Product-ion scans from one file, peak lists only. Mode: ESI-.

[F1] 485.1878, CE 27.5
59.0138 = 999 | 71.0138 = 806 | 73.0294 = 224 | 82.9542 = 523 | 89.0245 = 648 | 96.9599 = 284 | 101.0243 = 539 | 101.0607 = 349 | 113.0245 = 380 | 119.0350 = 262 | 161.0455 = 252 | 179.0558 = 251 | 323.0986 = 325 | 485.1899 = 727

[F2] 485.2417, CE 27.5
78.9590 = 38 | 96.9600 = 999

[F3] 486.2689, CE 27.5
59.0139 = 37 | 88.0404 = 585 | 147.0811 = 37 | 163.1128 = 50 | 187.1126 = 41 | 337.2178 = 999 | 338.2209 = 41 | 486.2687 = 150

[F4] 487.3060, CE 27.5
92.1174 = 5 | 342.3678 = 5 | 451.3337 = 19 | 482.6672 = 6 | 487.3062 = 999

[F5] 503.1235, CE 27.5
99.9258 = 84 | 116.9286 = 999 | 117.0193 = 37

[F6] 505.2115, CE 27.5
99.9257 = 105 | 116.9284 = 999

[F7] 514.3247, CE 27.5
61.9883 = 999

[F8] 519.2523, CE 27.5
59.0139 = 999 | 61.9884 = 474 | 152.9959 = 301 | 362.8459 = 236

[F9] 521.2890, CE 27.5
59.0138 = 674 | 61.9882 = 784 | 78.9593 = 474 | 80.8690 = 460 | 84.0086 = 479 | 92.1242 = 999 | 96.9599 = 830 | 116.9283 = 908 | 125.1603 = 470 | 182.8795 = 457 | 185.9428 = 469 | 201.7768 = 449 | 255.2325 = 948 | 297.2340 = 527

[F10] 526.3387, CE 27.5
279.2329 = 999

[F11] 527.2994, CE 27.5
50.9088 = 399 | 59.0139 = 820 | 69.8828 = 457 | 74.9606 = 403 | 82.9540 = 602 | 92.1241 = 999 | 172.2034 = 493 | 255.2328 = 643 | 375.2945 = 485 | 527.2958 = 604

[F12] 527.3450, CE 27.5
75.0087 = 999

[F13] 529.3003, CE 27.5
59.0139 = 999 | 141.0170 = 429 | 335.2099 = 66 | 367.1988 = 60

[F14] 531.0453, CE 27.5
61.9883 = 37 | 99.9258 = 139 | 108.0455 = 36 | 115.9207 = 204 | 116.9285 = 999 | 445.0436 = 31 | 531.0457 = 74

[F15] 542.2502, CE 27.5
78.9590 = 999 | 96.9699 = 61 | 152.9959 = 891 | 174.9777 = 42 | 192.9884 = 54 | 262.0101 = 78 | 279.2328 = 68 | 280.0207 = 52 | 455.2197 = 62 | 542.2509 = 464

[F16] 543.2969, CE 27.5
59.0139 = 999

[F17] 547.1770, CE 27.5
78.9590 = 948 | 99.9258 = 320 | 110.9853 = 174 | 115.9207 = 295 | 116.9285 = 194 | 179.8922 = 364 | 180.8999 = 198 | 193.9076 = 477 | 194.9155 = 149 | 196.8949 = 999 | 279.2331 = 102 | 529.1672 = 136 | 543.1466 = 101 | 547.1779 = 891

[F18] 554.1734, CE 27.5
61.9883 = 999

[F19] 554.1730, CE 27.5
61.9883 = 999

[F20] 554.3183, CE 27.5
61.9883 = 999 | 78.9588 = 41 | 255.2332 = 106 | 269.2484 = 131 | 480.3109 = 36 | 494.3250 = 74

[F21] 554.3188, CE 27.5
61.9883 = 999 | 255.2332 = 40 | 256.2368 = 39

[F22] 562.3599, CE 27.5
61.9883 = 999

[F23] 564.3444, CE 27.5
57.9515 = 8 | 57.9632 = 7 | 61.9882 = 13 | 99.9251 = 12 | 127.1593 = 9 | 564.3445 = 999

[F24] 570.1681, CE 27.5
61.9883 = 999

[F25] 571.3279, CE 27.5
157.1234 = 999

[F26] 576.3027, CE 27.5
61.9883 = 999

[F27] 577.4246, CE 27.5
277.2173 = 999 | 577.4247 = 525

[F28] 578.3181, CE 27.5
61.9883 = 999

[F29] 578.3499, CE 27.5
61.9884 = 999 | 163.1129 = 206 | 339.2332 = 628 | 351.2318 = 38 | 515.3538 = 550

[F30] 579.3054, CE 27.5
59.0139 = 88 | 61.9883 = 999 | 78.9590 = 125 | 277.2173 = 119 | 278.2207 = 178 | 279.2236 = 129 | 280.2258 = 58 | 503.2969 = 45 | 504.3002 = 119 | 505.3027 = 156

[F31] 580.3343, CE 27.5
61.9883 = 999 | 282.2517 = 31

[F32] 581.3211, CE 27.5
59.0138 = 113 | 61.9883 = 999 | 78.9590 = 54 | 279.2330 = 223 | 280.2363 = 303 | 281.2393 = 214 | 282.2424 = 100 | 505.3151 = 32 | 506.3158 = 77 | 507.3185 = 104

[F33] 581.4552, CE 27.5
279.2329 = 999 | 581.4557 = 458

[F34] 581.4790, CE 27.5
227.2017 = 999

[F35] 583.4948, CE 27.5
253.2173 = 999

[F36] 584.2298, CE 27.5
99.9257 = 60 | 116.9285 = 999

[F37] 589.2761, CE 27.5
78.9591 = 241 | 152.9957 = 328 | 227.0332 = 32 | 279.2329 = 999 | 507.2730 = 736

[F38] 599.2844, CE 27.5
82.9541 = 999

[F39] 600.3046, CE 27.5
61.9883 = 999

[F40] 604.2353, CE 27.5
78.9590 = 999 | 96.9600 = 73 | 99.9259 = 150 | 115.9207 = 244 | 116.9285 = 132 | 152.9964 = 53 | 179.8922 = 248 | 180.9001 = 205 | 181.9080 = 62 | 196.8949 = 962 | 250.9659 = 59 | 279.2319 = 69 | 586.2261 = 67 | 604.2355 = 461

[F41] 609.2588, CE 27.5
99.9257 = 98 | 116.9285 = 999 | 116.9723 = 35

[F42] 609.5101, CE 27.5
279.2329 = 999

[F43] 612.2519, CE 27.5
61.9883 = 999

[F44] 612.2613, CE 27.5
99.9257 = 60 | 116.9285 = 999

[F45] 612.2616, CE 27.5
99.9258 = 59 | 116.9285 = 999

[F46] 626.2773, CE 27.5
99.9257 = 70 | 116.9285 = 999 | 116.9724 = 47

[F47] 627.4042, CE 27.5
61.9884 = 628 | 89.0238 = 470 | 116.9285 = 685 | 119.8387 = 451 | 257.1100 = 435 | 313.2733 = 999 | 627.4018 = 521

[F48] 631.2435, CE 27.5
99.9257 = 95 | 116.9285 = 999

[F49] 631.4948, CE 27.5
277.2174 = 999

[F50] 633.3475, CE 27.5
59.0139 = 999 | 141.0169 = 396

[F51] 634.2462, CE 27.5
99.9257 = 60 | 116.9285 = 999

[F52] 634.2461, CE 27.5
99.9258 = 58 | 116.9285 = 999

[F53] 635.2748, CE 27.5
99.9258 = 92 | 116.9285 = 999

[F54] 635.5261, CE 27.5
279.2329 = 999

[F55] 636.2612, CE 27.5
99.9259 = 59 | 116.9286 = 999

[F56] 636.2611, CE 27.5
99.9258 = 58 | 116.9285 = 999

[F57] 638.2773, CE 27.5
99.9257 = 63 | 116.9285 = 999 | 116.9725 = 40

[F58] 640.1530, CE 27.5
59.0139 = 48 | 61.9884 = 999 | 116.9285 = 68 | 269.0457 = 807 | 270.0494 = 42 | 577.1560 = 115

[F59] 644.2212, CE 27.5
61.9884 = 999

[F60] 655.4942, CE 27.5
301.2173 = 999 | 302.2199 = 32

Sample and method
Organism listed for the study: Triticum aestivum
MS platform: Q Exactive
Study: Reference metabolome of Triticum aestivum, several tissues, redundant spectra removed
